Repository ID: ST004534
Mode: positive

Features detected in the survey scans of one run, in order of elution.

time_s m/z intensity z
140 978.360 6.0e4 -
140 986.268 5.2e4 -
140 969.652 5.1e4 -
140 979.049 4.1e4 -
140 973.207 3.6e4 2
140 999.620 3.3e4 -
140 976.669 2.7e4 -
140 972.259 1.0e5 -
140 988.565 9.0e4 1
140 960.401 5.9e4 -
140 951.475 5.1e4 -
140 960.043 4.9e4 -
140 973.032 4.6e4 -
140 977.307 4.1e4 -
140 991.317 3.4e4 -
140 981.947 3.3e4 -
140 987.215 3.3e4 -
140 983.999 3.0e4 -
141 962.390 9.0e4 -
141 991.617 7.7e4 -
141 997.295 5.8e4 -
141 956.507 5.2e4 -
141 960.598 5.1e4 1
141 959.554 4.4e4 -
141 986.532 4.0e4 -
141 972.651 3.5e4 -
141 962.693 2.8e4 -
141 969.162 2.7e4 -
143 1047.646 3.9e4 -
143 1039.089 3.4e4 -
143 1012.872 2.8e4 -
143 1026.229 2.7e4 -
143 1010.056 2.3e4 -
143 1023.071 2.0e4 -
143 1047.070 1.4e4 -
143 1028.849 1.4e4 -
143 1001.114 1.2e4 -
144 1007.591 8.0e4 -
144 1038.397 7.9e4 -
144 1031.732 7.6e4 -
144 1005.537 7.3e4 -
144 1036.770 5.6e4 -
144 1044.988 3.9e4 -
144 1007.523 3.9e4 -
144 1043.307 3.4e4 -
144 1001.544 3.3e4 -
144 1016.723 2.8e4 -
144 1047.558 2.6e4 -
144 1015.567 2.5e4 -
144 1002.707 2.3e4 -
144 1031.317 2.2e4 -
144 1011.075 2.1e4 -
144 1018.892 1.8e4 -
144 1019.087 1.7e4 -
144 1034.321 1.6e4 -
144 1005.624 1.5e4 -
144 1042.206 1.4e4 -
144 1027.125 1.2e4 -
145 1022.917 6.8e4 -
145 1016.274 4.0e4 -
145 1009.852 3.7e4 -
145 1038.949 3.3e4 -
145 1023.863 3.2e4 -
145 1035.391 3.0e4 -
145 1016.520 2.1e4 -
145 1000.872 2.0e4 -
145 1022.501 1.6e4 -
145 1016.612 1.5e4 2
145 1025.055 1.4e4 -
145 1048.491 1.4e4 3
145 1018.210 1.2e4 -
145 1013.386 9.9e4 -
145 1016.960 7.3e4 -
145 1018.972 7.0e4 1
145 1029.577 5.6e4 -
145 1022.767 3.4e4 -
145 1030.894 3.2e4 1
145 1019.707 3.0e4 -
145 1020.345 3.0e4 -
145 1035.576 2.9e4 -
145 1008.838 2.4e4 -
145 1019.549 2.3e4 -
145 1040.901 2.1e4 -
145 1045.913 1.8e4 -
145 1010.600 1.8e4 -
145 1032.073 1.6e4 -
145 1035.461 1.2e4 -
145 1046.592 1.2e4 3
145 1030.128 1.1e4 -
146 1009.743 7.9e4 -
146 1015.399 7.6e4 -
146 1032.735 5.7e4 -
146 1024.933 5.4e4 1
146 1004.853 4.5e4 -
146 1039.409 4.2e4 -
146 1030.252 4.2e4 3
146 1026.658 3.5e4 -
146 1028.956 3.4e4 -
146 1022.117 3.0e4 2
146 1035.648 2.8e4 -
146 1021.995 2.8e4 -
146 1000.624 2.7e4 -
146 1012.717 2.5e4 -
146 1046.812 2.5e4 -
146 1025.728 2.3e4 -
146 1047.719 2.1e4 -
146 1038.589 2.0e4 -
146 1019.103 1.9e4 -
146 1048.426 1.7e4 -
146 1016.898 1.7e4 -
146 1043.677 1.6e4 -
146 1024.445 1.6e4 -
146 1015.678 1.2e4 -
146 1031.801 1.2e4 -
146 1020.694 1.1e4 -
146 1009.205 6.7e3 -
147 1004.956 8.6e4 -
147 1002.585 6.0e4 1
147 1040.086 5.4e4 1
147 1041.731 4.3e4 1
147 1000.535 3.7e4 -
147 1015.514 3.6e4 -
147 1025.876 3.1e4 -
147 1041.303 3.1e4 -
147 1007.972 3.0e4 -
147 1028.720 2.5e4 -
147 1046.224 2.2e4 -
147 1012.063 2.2e4 -
147 1005.711 2.1e4 -
147 1005.060 2.0e4 -
147 1032.803 1.6e4 -
147 1006.090 1.5e4 -
147 1044.634 1.4e4 -
147 1026.809 1.2e4 -
147 1021.227 6.9e3 -
147 1023.639 5.5e4 -
147 1008.379 5.2e4 -
147 1043.559 5.2e4 1
147 1017.407 4.9e4 -
147 1018.699 4.6e4 -
147 1038.088 3.6e4 -
147 1037.769 3.5e4 -
147 1002.763 3.1e4 1
147 1036.295 3.0e4 -
147 1034.925 2.9e4 -
147 1019.829 2.3e4 -
147 1006.243 2.1e4 -
147 1000.772 2.0e4 -
147 1032.442 2.0e4 -
147 1033.091 1.6e4 -
147 1030.744 1.6e4 -
147 1036.578 1.4e4 -
147 1007.043 1.4e4 -
147 1020.052 1.4e4 2
147 1049.649 1.2e4 -
147 1030.038 1.2e4 -
147 1004.797 1.1e4 -
147 1032.128 8.9e3 -
147 1031.226 6.8e3 -
148 1010.753 9.7e4 1
148 1017.346 6.8e4 1
148 1045.649 6.1e4 -
148 1010.479 5.8e4 -
148 1012.929 5.5e4 -
148 1047.424 5.0e4 -
148 1002.519 4.9e4 -
148 1032.600 4.4e4 -
148 1015.946 4.2e4 -
148 1039.620 4.2e4 -
148 1036.934 3.9e4 -
148 1020.983 3.7e4 -
148 1006.890 3.5e4 -
148 1024.117 3.5e4 1
148 1010.853 3.0e4 -
148 1000.697 2.8e4 -
148 1030.544 2.5e4 -
148 1017.728 2.5e4 -
148 1034.999 2.2e4 -
148 1022.851 1.9e4 2
148 1045.757 1.9e4 -
148 1000.319 1.8e4 -
148 1001.723 1.2e4 -
148 1046.072 1.1e4 -
148 1000.048 1.1e4 -
149 1018.409 1.1e5 1
149 1011.539 9.4e4 -
149 1017.547 4.5e4 -
149 1035.761 4.2e4 -
149 1031.375 4.0e4 -
149 1026.949 3.4e4 -
149 1039.961 3.2e4 -
149 1014.067 3.2e4 1
149 1006.364 3.1e4 -
149 1026.885 2.8e4 -
149 1007.653 2.8e4 -
149 1004.707 2.6e4 -
149 1025.394 2.6e4 -
149 1033.315 2.6e4 -
149 1004.051 2.6e4 -
149 1028.901 2.4e4 -
149 1032.907 2.4e4 -
149 1035.317 2.2e4 -
149 1034.755 2.1e4 -
149 1043.777 1.9e4 -
149 1044.323 1.9e4 -
149 1001.498 1.8e4 -
150 1023.928 8.6e4 -
150 1036.393 7.5e4 1
150 1002.946 7.5e4 1
150 1011.378 7.2e4 -
150 1024.334 6.4e4 -
150 1034.386 5.4e4 -
150 1010.548 3.6e4 -
150 1030.972 3.4e4 1
150 1006.772 3.3e4 -
150 1048.651 2.9e4 -
150 1007.730 2.9e4 -
150 1042.968 2.9e4 -
150 1047.359 2.4e4 -
150 1024.868 2.4e4 -
150 1037.287 2.4e4 -
150 1008.971 2.3e4 -
150 1045.585 2.0e4 -
150 1040.827 1.9e4 -
150 1013.442 1.9e4 2
150 1020.110 1.9e4 -
150 1007.081 1.9e4 -
150 1033.807 1.5e4 -
150 1000.104 1.5e4 -
150 1034.174 1.5e4 -
150 1037.641 1.4e4 -
150 1015.267 1.4e4 -
150 1033.449 1.4e4 -
150 1022.219 1.2e4 -
150 1018.825 1.2e4 -
150 1011.318 1.2e4 -
150 1049.881 1.2e4 -
150 1038.165 9.9e3 -
150 1006.143 7.4e3 -
150 1021.683 6.7e3 -
150 1007.899 1.0e5 1
150 1016.398 9.5e4 -
150 1011.929 7.2e4 -
150 1033.585 4.4e4 -
150 1047.493 3.4e4 -
150 1001.931 3.4e4 -
150 1033.990 2.9e4 -
150 1029.896 2.8e4 -
150 1012.277 2.7e4 -
150 1044.804 2.4e4 -
150 1006.722 2.4e4 -
150 1040.306 2.1e4 -
150 1002.322 2.0e4 -
150 1022.984 1.9e4 1
150 1017.229 1.5e4 -
150 1023.713 1.3e4 -
151 1018.604 5.9e4 -
151 1019.898 5.2e4 1
151 1027.559 4.6e4 -
151 1027.718 4.0e4 -
151 1016.564 3.8e4 -
151 1001.811 3.7e4 -
151 1021.506 3.6e4 -
151 1028.236 3.0e4 -
151 1023.769 3.0e4 -
151 1038.882 2.9e4 -
151 1021.847 2.7e4 -
151 1026.742 2.4e4 -
151 1029.958 2.1e4 -
151 1036.874 2.1e4 -
151 1013.324 1.9e4 -
151 1043.640 1.8e4 -
151 1005.235 1.2e4 -
151 1016.829 1.2e4 -
151 1030.798 1.2e4 -
153 1056.368 9.3e4 -
153 1071.342 8.8e4 -
153 1060.502 5.8e4 -
153 1079.911 3.7e4 -
153 1080.992 2.8e4 -
153 1067.495 2.6e4 -
153 1055.109 1.9e4 -
153 1088.970 1.8e4 -
153 1070.500 1.6e4 -
154 1054.585 1.1e5 -
154 1083.287 6.9e4 -
154 1059.389 6.8e4 -
154 1057.603 6.1e4 -
154 1092.339 5.2e4 1
154 1051.549 5.1e4 -
154 1059.278 4.7e4 -
154 1068.988 3.9e4 -
154 1078.974 3.8e4 -
154 1097.351 3.7e4 -
154 1075.883 3.1e4 -
154 1067.659 3.1e4 -
154 1059.535 3.0e4 -
154 1056.981 2.8e4 -
154 1082.184 2.8e4 -
154 1061.250 2.6e4 -
154 1054.849 2.3e4 -
154 1090.488 2.3e4 -
154 1092.837 2.1e4 2
154 1083.764 2.1e4 -
154 1090.186 2.0e4 -
154 1081.453 1.9e4 -
154 1096.643 1.7e4 -
154 1070.705 1.6e4 -
154 1094.001 1.5e4 -
154 1088.883 1.4e4 -
154 1057.061 1.2e4 -
154 1060.588 1.2e4 -
154 1063.105 1.0e4 1
155 1099.379 8.3e4 -
155 1077.713 5.9e4 -
155 1051.953 5.3e4 -
155 1080.785 4.8e4 -
155 1074.714 4.7e4 -
155 1070.598 3.9e4 -
155 1077.896 3.6e4 -
155 1085.615 3.4e4 -
155 1072.928 3.3e4 -
155 1092.916 2.7e4 -
155 1083.002 2.7e4 -
155 1067.850 2.5e4 -
155 1058.060 2.1e4 -
155 1063.356 1.8e4 -
155 1084.939 1.7e4 -
155 1072.081 1.6e4 -
155 1064.099 1.6e4 -
155 1062.712 1.5e4 -
155 1065.467 1.3e4 -
155 1098.960 1.1e4 -
155 1077.113 9.7e3 -
155 1085.086 9.5e3 -
155 1094.135 9.1e3 -
155 1060.382 8.0e4 -
155 1061.940 3.5e4 -
155 1073.015 3.4e4 -
155 1072.786 3.0e4 -
155 1098.641 3.0e4 -
155 1075.295 2.6e4 -
155 1085.606 2.5e4 -
155 1067.918 2.2e4 -
155 1095.241 1.9e4 1
155 1056.888 1.8e4 -
155 1059.701 1.7e4 -
155 1089.542 1.5e4 2
155 1061.629 1.5e4 -
155 1098.808 1.4e4 -
155 1064.252 1.4e4 -
155 1050.013 1.3e4 -
155 1079.220 1.1e4 -
155 1055.499 1.0e4 -
155 1087.472 9.3e3 -
155 1065.640 8.2e3 -
155 1099.145 8.2e3 -
156 1075.521 1.1e5 1
156 1058.286 6.5e4 -
156 1091.577 4.0e4 -
156 1052.551 3.2e4 -
156 1088.811 3.1e4 1
156 1079.985 2.9e4 -
156 1067.431 2.6e4 -
156 1094.852 2.3e4 -
156 1052.088 1.7e4 -
156 1083.939 1.2e4 -
156 1084.067 1.0e4 -
156 1076.151 1.0e4 -
157 1096.353 7.9e4 -
157 1086.290 5.5e4 2
157 1084.620 5.4e4 -
157 1064.547 3.8e4 -
157 1050.850 2.7e4 -
157 1075.226 2.3e4 -
157 1082.833 2.2e4 -
157 1069.689 2.2e4 -
157 1050.219 2.0e4 -
157 1068.667 1.9e4 -
157 1082.076 1.8e4 -
157 1098.525 1.5e4 -
157 1069.077 1.5e4 -
157 1092.069 1.3e4 2
157 1051.262 1.1e4 -
157 1050.737 9.9e3 3
157 1085.753 7.6e4 1
157 1077.368 6.6e4 -
157 1050.941 5.6e4 -
157 1061.567 4.8e4 -
157 1079.374 4.7e4 1
157 1063.629 4.3e4 1
157 1056.744 4.2e4 -
157 1061.381 3.9e4 -
157 1067.339 3.7e4 -
157 1097.722 3.1e4 -
157 1061.856 3.1e4 -
157 1097.235 2.6e4 1
157 1055.860 2.5e4 -
157 1050.877 2.1e4 -
157 1091.725 2.1e4 1
